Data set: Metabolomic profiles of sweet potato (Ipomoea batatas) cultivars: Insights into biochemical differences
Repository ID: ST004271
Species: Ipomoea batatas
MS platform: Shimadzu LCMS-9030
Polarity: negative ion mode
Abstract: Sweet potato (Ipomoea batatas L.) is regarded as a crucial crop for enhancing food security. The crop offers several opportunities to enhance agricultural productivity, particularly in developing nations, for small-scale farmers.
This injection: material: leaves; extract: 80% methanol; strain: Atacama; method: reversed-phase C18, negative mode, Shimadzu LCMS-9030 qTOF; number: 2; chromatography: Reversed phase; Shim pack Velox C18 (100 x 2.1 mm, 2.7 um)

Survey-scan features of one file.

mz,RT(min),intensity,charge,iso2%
193.6670,3.96,1.9e3,-,-
498.1413,3.96,1.8e3,-,-
945.2073,3.96,1.3e3,-,-
951.2085,3.96,1.3e3,-,-
193.7491,3.96,1.3e3,-,-
515.6192,3.96,1.1e3,-,-
132.9973,3.96,3.7e3,-,-
625.1252,3.96,3.1e3,1,-
719.1670,3.96,3.0e3,1,-
529.0526,3.96,1.8e3,-,-
160.9800,3.96,1.5e3,-,-
453.1419,3.96,1.3e3,-,-
657.1481,3.96,1.1e3,-,-
303.0906,3.96,1.1e3,-,-
436.0803,3.96,1.0e3,-,-
709.1736,3.97,3.9e3,-,-
193.3614,3.97,3.9e3,-,-
193.3250,3.97,2.9e3,-,-
193.8318,3.97,1.8e3,-,-
275.0331,3.97,1.8e3,-,-
539.1024,3.97,1.7e3,-,-
395.0951,3.97,1.7e3,-,-
193.6495,3.97,1.3e3,-,-
883.1879,3.97,1.2e3,-,-
617.1631,3.97,1.2e3,-,-
193.7663,3.97,1.1e3,-,-
194.3091,3.97,1.0e3,-,-
193.3744,3.97,3.7e3,-,-
193.4445,3.97,2.8e3,-,-
855.1892,3.97,2.7e3,-,-
193.5517,3.97,2.5e3,-,-
797.1945,3.97,2.0e3,-,-
829.2205,3.97,1.9e3,-,-
193.7008,3.97,1.9e3,-,-
721.1455,3.97,1.9e3,-,-
825.2263,3.97,1.4e3,-,-
561.1987,3.97,1.2e3,-,-
194.2764,3.97,1.1e3,-,-
512.9934,3.97,1.1e3,-,-
193.8478,3.97,1.1e3,-,-
739.1396,3.97,1.1e3,-,-
193.4117,3.97,2.6e3,-,-
500.1289,3.97,2.3e3,-,-
193.4879,3.97,2.0e3,-,-
193.7811,3.97,2.0e3,-,-
309.1012,3.97,1.2e3,-,-
193.8144,3.97,1.2e3,-,-
857.1956,3.97,1.1e3,-,-
194.2580,3.97,1.1e3,-,-
771.1781,3.97,9.9e2,-,-
671.1205,3.98,3.8e3,-,-
691.1664,3.98,3.8e3,1,-
134.0360,3.98,3.2e3,-,-
567.1770,3.98,2.8e3,-,-
193.5680,3.98,2.6e3,-,-
193.5017,3.98,2.4e3,-,-
787.1622,3.98,1.8e3,1,-
469.1688,3.98,1.7e3,-,-
559.1461,3.98,1.5e3,-,-
515.5973,3.98,1.4e3,-,-
132.0213,3.98,1.2e3,-,-
194.3262,3.98,1.0e3,-,-
751.1567,3.98,1.0e3,-,-
519.0917,3.98,9.8e2,-,-
435.0763,3.98,3.5e3,-,-
514.9906,3.98,2.6e3,-,-
835.2028,3.98,1.8e3,-,-
675.1373,3.98,1.7e3,-,-
623.1520,3.98,1.7e3,-,-
475.9975,3.98,1.1e3,-,-
659.2603,3.98,1.1e3,-,-
895.1841,3.98,1.1e3,-,-
897.2878,3.98,1.0e3,-,-
583.1080,3.98,1.0e3,-,-
351.0813,3.98,1.0e3,-,-
715.1305,3.99,2.8e3,1,-
497.1095,3.99,2.7e3,-,-
388.1126,3.99,2.7e3,-,-
823.2150,3.99,2.7e3,1,-
488.9811,3.99,2.3e3,-,-
193.6829,3.99,2.2e3,-,-
229.0273,3.99,2.0e3,-,-
690.1498,3.99,1.5e3,-,-
353.0663,3.99,1.4e3,-,-
455.1570,3.99,1.3e3,-,-
221.0854,3.99,1.2e3,-,-
427.1249,3.99,1.2e3,-,-
647.1429,3.99,2.6e3,-,-
661.1806,3.99,1.7e3,-,-
559.0645,3.99,1.7e3,-,-
671.1992,3.99,1.6e3,-,-
453.1766,3.99,1.3e3,-,-
291.0287,3.99,1.3e3,-,-
689.1567,3.99,1.3e3,-,-
729.1472,3.99,1.2e3,-,-
697.1653,3.99,1.1e3,-,-
313.0719,3.99,3.4e3,1,-
350.0834,3.99,3.2e3,-,-
551.1196,3.99,2.5e3,-,-
866.2125,3.99,2.3e3,-,-
289.1118,3.99,2.1e3,-,-
430.1548,3.99,2.1e3,-,-
415.1529,3.99,1.8e3,-,-
601.1605,3.99,1.7e3,-,-
977.2175,3.99,1.7e3,-,-
673.1222,3.99,1.6e3,-,-
897.1990,3.99,1.6e3,-,-
635.1546,3.99,1.5e3,-,-
846.2033,3.99,1.3e3,-,-
193.9804,4.00,1.4e3,-,-
856.1873,4.00,1.3e3,-,-
689.1198,4.00,1.2e3,-,-
498.1129,4.00,1.2e3,-,-
133.0000,4.00,3.3e3,-,-
519.1232,4.00,1.9e3,-,-
803.2240,4.00,1.8e3,1,-
597.1250,4.00,1.6e3,-,-
672.1243,4.00,1.5e3,-,-
847.2051,4.00,1.2e3,1,-
287.0963,4.01,3.5e3,1,-
132.9965,4.01,2.4e3,-,-
571.0778,4.01,1.6e3,-,-
847.2150,4.01,1.6e3,1,-
619.1473,4.01,1.2e3,-,-
995.2277,4.01,1.1e3,-,-
547.2397,4.01,3.3e3,-,-
845.1986,4.01,2.2e3,-,-
885.1911,4.01,2.0e3,1,-
699.1366,4.01,1.7e3,-,-
648.1455,4.01,1.3e3,-,-
583.0681,4.01,1.3e3,2,-
897.1840,4.01,1.1e3,-,-
193.0140,4.01,3.6e3,-,-
625.1351,4.01,3.3e3,-,-
345.1093,4.01,2.0e3,-,-
685.1683,4.01,1.6e3,-,-
328.0913,4.01,1.3e3,-,-
475.0720,4.01,1.0e3,-,-
575.1419,4.02,3.9e3,1,-
579.1366,4.02,2.8e3,-,-
611.1815,4.02,2.4e3,1,-
839.1882,4.02,1.4e3,-,-
681.1782,4.02,1.8e3,-,-
493.1361,4.02,1.4e3,-,-
915.2022,4.02,1.3e3,-,-
645.1857,4.02,1.2e3,-,-
775.1271,4.02,1.1e3,-,-
522.2648,4.03,3.5e3,-,-
439.1614,4.03,3.1e3,-,-
805.2025,4.03,2.4e3,1,-
519.1461,4.03,2.1e3,-,-
484.1551,4.03,1.9e3,-,-
729.2090,4.03,1.5e3,-,-
548.2427,4.03,1.5e3,-,-
727.2330,4.03,1.2e3,-,-
543.1169,4.03,1.1e3,-,-
700.1407,4.03,9.9e2,-,-
497.3352,4.03,2.3e3,-,-
289.0739,4.03,2.2e3,-,-
676.1461,4.03,1.7e3,-,-
701.1319,4.03,1.7e3,-,-
691.2623,4.03,1.3e3,-,-
614.2007,4.03,1.2e3,-,-
959.2294,4.03,1.1e3,-,-
509.2081,4.03,1.1e3,-,-
519.2459,4.03,3.5e3,1,-
431.1361,4.03,2.1e3,-,-
567.1187,4.03,1.8e3,-,-
841.2571,4.03,1.5e3,-,-
751.2504,4.03,1.4e3,1,-
239.1289,4.03,1.3e3,-,-
597.3883,4.03,1.3e3,-,-
580.1416,4.03,1.2e3,-,-
815.1990,4.03,1.1e3,-,-
281.1396,4.04,3.9e3,1,-
549.2551,4.04,3.8e3,-,-
684.1696,4.04,3.6e3,1,-
961.2455,4.04,2.9e3,1,47
817.2960,4.04,1.7e3,1,-
733.1434,4.04,1.1e3,-,-
429.1762,4.04,1.1e3,-,-
523.2670,4.04,1.1e3,-,-
975.2631,4.04,1.8e3,1,-
817.1924,4.04,1.4e3,-,-
610.1434,4.04,1.2e3,-,-
977.2032,4.04,1.2e3,-,-
461.0730,4.04,1.1e3,-,-
539.1114,4.04,1.1e3,-,-
597.2197,4.05,1.9e3,-,-
609.2197,4.05,1.7e3,-,-
719.4289,4.05,1.3e3,-,-
807.2173,4.05,1.3e3,-,-
505.1378,4.05,1.2e3,-,-
557.1726,4.05,1.2e3,-,-
475.2559,4.05,2.4e3,-,-
731.1889,4.05,1.4e3,-,-
767.2231,4.05,1.4e3,-,-
799.2125,4.05,1.3e3,-,-
706.1518,4.05,1.3e3,-,-
641.1791,4.05,1.2e3,-,-
